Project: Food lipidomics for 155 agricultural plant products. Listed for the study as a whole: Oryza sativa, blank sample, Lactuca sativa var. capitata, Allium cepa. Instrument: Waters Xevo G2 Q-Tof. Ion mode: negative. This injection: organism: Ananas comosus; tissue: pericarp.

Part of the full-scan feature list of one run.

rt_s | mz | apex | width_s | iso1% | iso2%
640 | 671.464 | 7.2e2 | 5 | - | -
640 | 669.459 | 4.2e2 | 2 | - | -
640 | 300.202 | 3.0e2 | 1 | - | -
641 | 673.488 | 4.4e2 | 2 | - | -
641 | 134.037 | 3.4e2 | 3 | - | -
641 | 300.208 | 2.5e2 | 2 | - | -
642 | 106.042 | 2.5e2 | 1 | - | -
642 | 697.482 | 5.0e2 | 4 | - | -
642 | 144.877 | 3.2e2 | 3 | - | -
642 | 197.808 | 5.2e2 | 3 | - | -
642 | 109.043 | 6.6e2 | 3 | - | -
642 | 674.487 | 4.3e2 | 2 | - | -
642 | 199.805 | 3.4e2 | 3 | - | -
642 | 164.841 | 2.7e2 | 2 | - | -
642 | 136.054 | 2.2e2 | 3 | - | -
642 | 162.896 | 2.0e2 | 2 | - | -
643 | 696.465 | 2.8e2 | 3 | - | -
643 | 221.845 | 4.8e2 | 4 | - | -
643 | 698.482 | 4.0e2 | 2 | - | -
643 | 669.441 | 6.0e2 | 1 | - | -
643 | 322.714 | 5.6e2 | 3 | - | -
643 | 133.014 | 4.2e2 | 4 | - | -
643 | 257.818 | 2.8e2 | 2 | - | -
643 | 137.038 | 2.2e2 | 2 | - | -
644 | 672.481 | 7.7e2 | 1 | 57 | -
644 | 299.201 | 7.7e2 | 4 | - | -
644 | 146.964 | 4.9e2 | 2 | - | -
644 | 142.880 | 4.4e2 | 2 | - | -
644 | 319.223 | 4.0e2 | 2 | - | -
644 | 695.480 | 2.4e2 | 2 | - | -
645 | 159.978 | 6.5e2 | 2 | - | -
645 | 138.033 | 2.6e2 | 3 | - | -
645 | 199.807 | 2.1e2 | 2 | - | -
645 | 133.016 | 3.3e2 | 2 | - | -
645 | 123.057 | 2.5e2 | 5 | - | -
646 | 299.198 | 7.8e2 | 3 | - | -
646 | 324.709 | 3.3e2 | 2 | - | -
646 | 187.943 | 3.0e2 | 5 | - | -
646 | 693.450 | 2.2e2 | 2 | - | -
646 | 141.938 | 2.1e2 | 2 | - | -
646 | 195.809 | 5.8e2 | 5 | - | -
646 | 115.004 | 3.2e2 | 2 | - | -
646 | 219.844 | 4.0e2 | 1 | - | -
646 | 697.465 | 2.2e2 | 3 | - | -
646 | 197.811 | 5.6e2 | 9 | - | -
647 | 106.043 | 2.8e2 | 4 | - | -
647 | 255.819 | 2.4e2 | 2 | - | -
647 | 107.029 | 3.6e2 | 2 | - | -
647 | 101.937 | 2.7e2 | 2 | - | -
647 | 758.471 | 2.5e2 | 2 | - | -
647 | 699.490 | 2.2e2 | 2 | - | -
647 | 324.713 | 3.7e2 | 2 | - | -
648 | 159.980 | 4.1e2 | 1 | - | -
648 | 109.045 | 4.9e2 | 2 | - | -
648 | 146.968 | 3.6e2 | 5 | - | -
648 | 133.013 | 2.8e2 | 6 | - | -
649 | 121.038 | 2.7e2 | 3 | - | -
649 | 320.722 | 5.4e2 | 4 | - | -
649 | 144.884 | 5.5e2 | 2 | - | -
649 | 696.464 | 6.4e2 | 2 | - | -
650 | 123.057 | 3.4e2 | 3 | - | -
650 | 142.881 | 5.0e2 | 2 | - | -
650 | 182.836 | 2.0e2 | 3 | - | -
650 | 134.035 | 2.3e2 | 2 | - | -
650 | 286.762 | 2.2e2 | 2 | - | -
650 | 318.722 | 3.2e2 | 3 | - | -
651 | 146.965 | 4.3e2 | 4 | - | -
651 | 138.020 | 2.4e2 | 2 | - | -
651 | 199.804 | 5.4e2 | 3 | - | -
651 | 700.503 | 2.3e2 | 2 | - | -
652 | 695.466 | 4.8e2 | 4 | - | -
652 | 110.035 | 2.7e2 | 2 | - | -
652 | 101.935 | 2.2e2 | 5 | - | -
652 | 320.716 | 8.0e2 | 2 | - | -
652 | 107.027 | 4.6e2 | 3 | - | -
652 | 485.283 | 3.0e2 | 4 | - | -
652 | 758.464 | 4.5e2 | 2 | - | -
652 | 142.886 | 4.0e2 | 5 | - | -
652 | 133.016 | 3.4e2 | 4 | - | -
653 | 699.496 | 6.0e2 | 3 | - | -
653 | 123.056 | 2.5e2 | 2 | - | -
653 | 673.484 | 6.4e2 | 3 | - | -
653 | 697.481 | 5.5e2 | 5 | - | -
654 | 219.851 | 2.9e2 | 2 | - | -
654 | 221.844 | 2.4e2 | 3 | - | -
654 | 144.882 | 6.0e2 | 10 | - | -
654 | 673.470 | 4.6e2 | 2 | - | -
654 | 299.199 | 7.9e2 | 3 | - | -
654 | 130.040 | 2.7e2 | 2 | - | -
655 | 219.846 | 4.9e2 | 3 | - | -
655 | 257.816 | 2.1e2 | 2 | - | -
655 | 671.469 | 5.4e2 | 3 | - | -
655 | 134.036 | 6.9e2 | 1 | - | -
655 | 324.715 | 2.5e2 | 2 | - | -
655 | 318.719 | 2.1e2 | 3 | - | -
656 | 695.472 | 4.7e2 | 1 | - | -
656 | 697.492 | 3.5e2 | 2 | - | -
656 | 136.052 | 2.5e2 | 4 | - | -
656 | 148.053 | 2.5e2 | 2 | - | -
656 | 673.482 | 4.9e2 | 5 | - | -
